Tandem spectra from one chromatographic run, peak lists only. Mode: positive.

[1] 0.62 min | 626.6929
BEGIN PEAKS
    613.9210[0.05]
    600.0952[0.05]
    573.6295[0.05]
    554.9320[0.05]
    500.8694[0.05]
    485.3655[0.05]
    427.3495[0.05]
    292.8461[0.05]
    290.8473[0.42]
    234.7477[0.04]
    208.8845[0.07]
    206.8862[0.66]
    128.0727[0.04]
    124.9228[0.08]
    122.9248[1.00]
    91.8882[0.07]
END PEAKS

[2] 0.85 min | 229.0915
BEGIN PEAKS
    206.8912[0.23]
    203.0571[0.10]
    201.0607[1.00]
    201.0243[0.12]
    200.9732[0.11]
    199.0451[0.69]
    193.9307[0.15]
    174.9854[0.17]
    173.0289[0.10]
    171.0132[0.61]
    159.9692[0.31]
    155.9749[0.16]
    146.9617[0.18]
    144.9980[0.23]
    144.9614[0.13]
    142.9822[0.56]
    141.9589[0.42]
    131.9744[0.11]
    128.9510[0.65]
    116.9667[0.18]
    113.9639[0.43]
    72.9374[0.13]
END PEAKS

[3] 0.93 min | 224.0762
BEGIN PEAKS
    203.0575[0.05]
    202.0623[0.09]
    201.0606[1.00]
    201.0243[0.04]
    200.9730[0.04]
    200.0643[0.04]
    200.0481[0.06]
    199.0450[0.67]
    197.0297[0.04]
    173.0292[0.08]
    172.9928[0.04]
    171.0132[0.54]
    156.9976[0.07]
    155.9747[0.06]
    144.9977[0.14]
    144.9614[0.06]
    142.9821[0.50]
    137.9645[0.05]
    130.9821[0.04]
    116.9664[0.17]
    98.9557[0.05]
    73.0287[0.04]
END PEAKS

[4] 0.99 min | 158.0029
BEGIN PEAKS
    146.9617[0.07]
    141.9589[0.11]
    135.9456[0.07]
    131.9746[0.23]
    131.1181[0.04]
    128.9510[0.25]
    125.0028[0.87]
    113.9639[1.00]
    112.0760[0.04]
    111.9686[0.11]
    107.9506[0.03]
    106.9921[0.89]
    97.0649[0.04]
    97.0077[0.39]
    90.9767[0.05]
    90.9478[0.15]
    88.9686[0.05]
    78.9973[0.17]
    72.9374[0.17]
    72.0811[0.03]
    56.9426[0.03]
    55.9349[0.14]
END PEAKS

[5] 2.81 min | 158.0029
BEGIN PEAKS
    153.9559[0.10]
    146.9615[0.22]
    135.9457[0.44]
    131.9744[0.09]
    128.9510[0.86]
    125.9614[0.11]
    125.0027[0.98]
    113.9638[0.33]
    107.9505[0.21]
    106.9920[1.00]
    97.0648[0.05]
    97.0077[0.48]
    90.9766[0.13]
    90.9476[0.13]
    89.9400[0.05]
    88.9684[0.18]
    78.9972[0.26]
    73.9453[0.04]
    72.9374[0.14]
    72.0812[0.05]
    70.9581[0.07]
    55.9349[0.53]
END PEAKS

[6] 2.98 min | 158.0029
BEGIN PEAKS
    153.9560[0.09]
    146.9615[0.19]
    135.9457[0.36]
    131.9745[0.09]
    128.9510[0.80]
    125.9612[0.09]
    125.0028[0.99]
    114.9716[0.04]
    113.9639[0.26]
    107.9505[0.16]
    106.9920[1.00]
    97.0649[0.04]
    97.0077[0.40]
    90.9766[0.15]
    90.9477[0.14]
    88.9685[0.14]
    78.9972[0.21]
    73.9452[0.04]
    72.9374[0.14]
    72.0811[0.05]
    70.9581[0.05]
    55.9349[0.52]
END PEAKS

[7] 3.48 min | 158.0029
BEGIN PEAKS
    153.9561[0.07]
    146.9617[0.15]
    135.9458[0.29]
    131.9747[0.07]
    128.9511[0.62]
    125.9613[0.07]
    125.0028[0.95]
    113.9639[0.18]
    107.9505[0.10]
    106.9921[1.00]
    98.0966[0.03]
    97.0649[0.04]
    97.0077[0.37]
    90.9767[0.34]
    90.9478[0.11]
    88.9685[0.11]
    78.9972[0.18]
    72.9374[0.10]
    72.0811[0.08]
    70.9582[0.05]
    70.0655[0.03]
    55.9349[0.38]
END PEAKS

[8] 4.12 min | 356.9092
BEGIN PEAKS
    336.7713[0.08]
    334.0275[0.06]
    321.2597[0.07]
    288.9217[0.25]
    282.7282[0.06]
    242.8214[0.07]
    220.9347[0.75]
    215.9576[0.06]
    122.0936[0.06]
    108.9300[0.07]
    98.9791[0.06]
    90.9767[1.00]
    89.9217[0.05]
    89.0530[0.06]
    84.8836[0.06]
    84.8810[0.06]
    77.0922[0.06]
    56.0746[0.06]
    55.8957[0.05]
    54.9771[0.06]
    52.9095[0.05]
END PEAKS

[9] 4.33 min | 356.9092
BEGIN PEAKS
    288.9224[0.21]
    220.9456[0.08]
    220.9349[0.55]
    145.8265[0.05]
    133.0941[0.06]
    130.8226[0.05]
    119.8997[0.06]
    105.0464[0.06]
    90.9767[1.00]
    89.0598[0.06]
    64.9778[0.06]
    56.0311[0.05]
END PEAKS

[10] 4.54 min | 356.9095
BEGIN PEAKS
    353.2430[0.07]
    315.2679[0.06]
    288.9220[0.26]
    268.9484[0.07]
    231.1176[0.06]
    220.9349[0.83]
    168.8472[0.06]
    128.8996[0.05]
    90.9767[1.00]
    56.9208[0.05]
END PEAKS

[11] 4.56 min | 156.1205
BEGIN PEAKS
    133.1046[0.27]
    125.0028[0.32]
    121.0682[0.03]
    115.0939[0.07]
    114.0917[0.03]
    113.1075[0.04]
    112.0759[0.03]
    106.9921[0.32]
    106.0765[0.05]
    106.0727[0.05]
    105.0732[1.00]
    103.0575[0.02]
    97.0650[0.03]
    97.0077[0.09]
    95.0856[0.02]
    93.0367[0.06]
    87.0625[0.12]
    78.9973[0.07]
    77.0419[0.09]
    75.0263[0.03]
    62.9901[0.02]
    59.0316[0.03]
END PEAKS

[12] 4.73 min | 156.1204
BEGIN PEAKS
    133.1047[0.29]
    125.0029[0.18]
    121.0682[0.04]
    115.9643[0.02]
    115.0941[0.08]
    114.0916[0.03]
    113.1075[0.02]
    106.9921[0.17]
    106.0765[0.03]
    106.0728[0.06]
    105.0732[1.00]
    97.0649[0.03]
    97.0077[0.06]
    95.0856[0.02]
    93.0367[0.06]
    87.0625[0.14]
    78.9972[0.04]
    77.0420[0.07]
    75.0264[0.03]
    59.0317[0.02]
END PEAKS

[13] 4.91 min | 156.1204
BEGIN PEAKS
    133.1047[0.25]
    125.0028[0.09]
    121.0683[0.02]
    115.0940[0.08]
    106.9921[0.10]
    106.0765[0.06]
    106.0727[0.05]
    105.0732[1.00]
    97.0649[0.02]
    97.0077[0.04]
    93.0367[0.05]
    87.0626[0.13]
    77.0419[0.09]
    75.0264[0.03]
    62.9901[0.02]
    59.0316[0.03]
END PEAKS

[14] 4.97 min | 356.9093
BEGIN PEAKS
    299.0483[0.05]
    288.9226[0.16]
    220.9347[0.75]
    203.9902[0.05]
    181.8576[0.04]
    176.9767[0.05]
    91.8895[0.08]
    90.9767[1.00]
    68.0309[0.04]
END PEAKS

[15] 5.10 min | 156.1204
BEGIN PEAKS
    133.1046[0.29]
    125.0028[0.05]
    121.0682[0.04]
    115.0939[0.06]
    106.9921[0.06]
    106.0765[0.06]
    106.0727[0.05]
    105.0731[1.00]
    97.0077[0.03]
    93.0367[0.07]
    87.0625[0.14]
    77.0419[0.09]
    75.0263[0.04]
    62.9901[0.02]
    59.0316[0.03]
END PEAKS

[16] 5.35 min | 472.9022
BEGIN PEAKS
    446.7430[0.04]
    429.7325[0.04]
    365.1605[0.04]
    277.2518[0.04]
    251.1086[0.03]
    210.9875[0.04]
    200.9529[0.80]
    189.9156[0.04]
    158.9648[0.03]
    151.9309[0.04]
    147.1694[0.04]
    122.8881[0.03]
    90.9766[0.11]
    89.8631[0.03]
    89.0599[0.04]
    82.0407[0.04]
    64.9778[1.00]
    57.8954[0.03]
END PEAKS

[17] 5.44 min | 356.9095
BEGIN PEAKS
    288.9218[0.36]
    220.9346[0.77]
    130.9143[0.06]
    114.1280[0.08]
    90.9767[1.00]
    55.9291[0.05]
END PEAKS

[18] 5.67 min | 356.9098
BEGIN PEAKS
    294.8429[0.06]
    288.9223[0.25]
    247.7946[0.06]
    243.7734[0.06]
    234.2623[0.06]
    220.9345[0.68]
    148.0118[0.06]
    128.9200[0.06]
    90.9767[1.00]
    78.9828[0.05]
    76.9913[0.05]
    53.9165[0.05]
END PEAKS

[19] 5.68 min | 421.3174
BEGIN PEAKS
    421.3173[0.03]
    378.2655[0.02]
    377.2629[0.28]
    376.2596[1.00]
    302.1871[0.04]
    293.1862[0.02]
    292.2019[0.04]
    226.9518[0.05]
    218.9197[0.03]
    216.9227[0.06]
    158.9644[0.07]
    90.9767[0.16]
    82.9451[0.04]
    80.9480[0.09]
    57.0704[0.03]
END PEAKS

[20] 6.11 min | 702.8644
BEGIN PEAKS
    386.7458[0.06]
    261.7322[0.06]
    259.0138[0.06]
    226.9516[1.00]
    216.7662[0.06]
    158.9642[0.49]
    94.9442[0.07]
    90.9767[0.40]
    64.9779[0.06]
END PEAKS

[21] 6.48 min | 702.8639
BEGIN PEAKS
    623.4261[0.04]
    498.0874[0.05]
    362.9264[0.12]
    362.2844[0.04]
    226.9516[1.00]
    158.9642[0.53]
    106.8642[0.03]
    97.9156[0.04]
    91.8888[0.08]
    90.9767[0.50]
    74.9860[0.04]
    63.0721[0.03]
    58.9452[0.04]
END PEAKS

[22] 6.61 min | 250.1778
BEGIN PEAKS
    250.1775[1.00]
    207.7630[0.07]
    193.0843[0.15]
    182.8944[0.11]
    99.0807[0.08]
    91.8898[0.17]
    87.0440[0.11]
    81.0699[0.09]
END PEAKS

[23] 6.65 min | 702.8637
BEGIN PEAKS
    644.6682[0.05]
    454.8904[0.04]
    454.8220[0.04]
    389.2711[0.05]
    362.9269[0.13]
    301.7290[0.05]
    245.2493[0.05]
    226.9517[1.00]
    165.1477[0.04]
    158.9642[0.66]
    96.9242[0.04]
    90.9767[0.64]
    86.9696[0.05]
    74.9549[0.04]
    63.9129[0.03]
    53.9211[0.03]
END PEAKS

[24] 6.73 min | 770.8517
BEGIN PEAKS
    729.6616[0.06]
    621.4254[0.06]
    548.9224[0.05]
    400.1367[0.05]
    381.0583[0.07]
    362.9272[0.08]
    354.8872[0.08]
    237.7267[0.06]
    233.9882[0.06]
    226.9517[1.00]
    158.9640[0.47]
    140.1298[0.05]
    137.0183[0.06]
    109.0856[0.05]
    91.8891[0.07]
    90.9766[0.38]
    70.0344[0.04]
END PEAKS

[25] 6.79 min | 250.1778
BEGIN PEAKS
    250.1778[1.00]
    220.0148[0.08]
    213.9710[0.06]
    193.0843[0.16]
    182.8947[0.11]
    160.9144[0.08]
    124.9033[0.07]
    98.9845[0.13]
    90.9769[0.06]
    87.0443[0.07]
    74.9562[0.05]
    71.9750[0.06]
    59.0496[0.10]
    52.9851[0.06]
END PEAKS

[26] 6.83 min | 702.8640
BEGIN PEAKS
    655.1637[0.04]
    539.1040[0.04]
    447.0920[0.04]
    398.7778[0.04]
    362.9260[0.10]
    356.4169[0.04]
    294.9402[0.04]
    227.9545[0.08]
    226.9515[1.00]
    158.9641[0.51]
    143.8860[0.03]
    90.9767[0.55]
    68.9747[0.03]
    62.0123[0.02]
END PEAKS

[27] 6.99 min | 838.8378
BEGIN PEAKS
    831.0429[0.08]
    723.8460[0.09]
    695.6753[0.08]
    684.0853[0.08]
    476.5052[0.09]
    433.8544[0.07]
    362.9270[0.19]
    341.0016[0.09]
    313.0076[0.07]
    227.9555[0.10]
    226.9516[1.00]
    190.9636[0.07]
    158.9642[0.73]
    116.9612[0.06]
    92.0993[0.06]
    90.9767[0.77]
    85.9822[0.07]
    69.9721[0.06]
    59.9706[0.05]
END PEAKS

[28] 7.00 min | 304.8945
BEGIN PEAKS
    238.9079[0.03]
    236.9067[0.03]
    171.1381[0.25]
    137.9141[0.02]
    97.0651[0.02]
    91.8898[0.03]
    90.9767[1.00]
    71.0860[0.03]
    57.0704[0.15]
END PEAKS

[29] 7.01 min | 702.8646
BEGIN PEAKS
    575.3414[0.04]
    554.4652[0.03]
    433.9110[0.04]
    430.6740[0.04]
    407.0321[0.03]
    362.9264[0.13]
    227.9549[0.04]
    226.9516[1.00]
    170.0135[0.03]
    158.9641[0.49]
    90.9767[0.46]
    62.9189[0.03]
    60.9448[0.03]
END PEAKS

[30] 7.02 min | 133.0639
BEGIN PEAKS
    133.0639[0.29]
    119.9574[0.05]
    118.9676[0.03]
    117.9598[0.23]
    115.9647[0.02]
    112.0181[0.03]
    107.0607[0.04]
    101.0118[0.05]
    99.0061[0.05]
    98.0074[0.42]
    94.0526[0.02]
    93.0449[0.06]
    92.0370[0.04]
    91.8887[0.05]
    91.0006[0.02]
    90.0009[0.15]
    89.0021[1.00]
    88.0043[0.04]
    86.0966[0.03]
    80.9957[0.02]
    79.9970[0.03]
    65.0265[0.04]
END PEAKS

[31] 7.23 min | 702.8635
BEGIN PEAKS
    681.6031[0.03]
    539.0262[0.03]
    426.9570[0.03]
    394.0134[0.03]
    362.9269[0.09]
    288.1645[0.03]
    276.3325[0.03]
    227.9554[0.04]
    226.9516[1.00]
    171.1627[0.03]
    158.9642[0.56]
    90.9767[0.51]
    89.0598[0.03]
    87.8815[0.03]
    52.0102[0.02]
END PEAKS

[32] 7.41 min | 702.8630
BEGIN PEAKS
    654.4702[0.04]
    617.6074[0.03]
    395.1582[0.03]
    362.9270[0.10]
    321.2447[0.03]
    264.1805[0.03]
    251.9103[0.03]
    232.0894[0.03]
    227.9555[0.04]
    226.9515[1.00]
    217.8642[0.03]
    158.9641[0.68]
    91.8896[0.06]
    90.9766[0.47]
    89.0598[0.02]
    85.8831[0.02]
    68.9279[0.03]
END PEAKS

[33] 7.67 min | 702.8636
BEGIN PEAKS
    669.1412[0.05]
    426.1541[0.05]
    403.9529[0.04]
    375.9140[0.05]
    362.9272[0.10]
    354.3918[0.05]
    238.0382[0.04]
    226.9516[1.00]
    167.9301[0.04]
    158.9641[0.66]
    148.1207[0.04]
    141.1447[0.04]
    115.0854[0.04]
    90.9766[0.72]
    89.9509[0.04]
    82.9329[0.04]
    56.0806[0.04]
END PEAKS

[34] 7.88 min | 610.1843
BEGIN PEAKS
    499.1873[0.04]
    357.0694[0.10]
    356.0699[0.31]
    355.0700[1.00]
    344.9769[0.05]
    301.0574[0.04]
    300.0617[0.12]
    299.0622[0.39]
    286.0100[0.06]
    285.0096[0.52]
    281.0516[0.10]
    268.9784[0.12]
    240.0962[0.06]
    239.0950[0.43]
    221.0845[0.29]
    167.0556[0.29]
    149.0452[0.27]
    142.9626[0.04]
    92.0571[0.04]
    91.8893[0.05]
    91.0574[0.80]
    73.0471[0.68]
END PEAKS

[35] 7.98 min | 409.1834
BEGIN PEAKS
    204.0878[0.19]
    174.1116[0.03]
    173.1193[0.11]
    172.1155[1.00]
    118.0488[0.02]
    117.0564[0.05]
    116.0530[0.60]
    89.0420[0.04]
    59.9907[0.23]
    57.0704[0.38]
    55.0547[0.02]
END PEAKS

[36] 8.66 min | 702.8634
BEGIN PEAKS
    362.9264[0.10]
    294.9386[0.03]
    227.9548[0.04]
    226.9515[1.00]
    158.9641[0.47]
    90.9766[0.36]
END PEAKS

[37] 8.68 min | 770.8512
BEGIN PEAKS
    584.0370[0.04]
    438.1199[0.04]
    362.9267[0.14]
    348.0162[0.04]
    294.9390[0.03]
    249.9896[0.03]
    226.9515[1.00]
    158.9641[0.78]
    114.8777[0.03]
    104.9921[0.03]
    90.9766[0.56]
END PEAKS

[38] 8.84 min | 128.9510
BEGIN PEAKS
    113.9638[0.58]
    112.9669[0.03]
    111.9684[0.04]
    96.0093[0.06]
    87.0041[1.00]
    86.0065[0.06]
    77.9989[0.25]
END PEAKS

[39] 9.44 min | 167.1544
BEGIN PEAKS
    167.1544[0.23]
    151.0967[0.04]
    146.0302[0.04]
    143.9972[0.03]
    143.9675[0.03]
    128.0195[0.04]
    125.9865[0.05]
    120.9810[0.03]
    102.9704[0.11]
    89.0598[0.11]
    84.9598[1.00]
END PEAKS

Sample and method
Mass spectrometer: Q Exactive
Study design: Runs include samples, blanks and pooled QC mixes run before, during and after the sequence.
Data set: Laboratory UC Berkeley Metabolomics
Tags: metabolomics, LC/MS
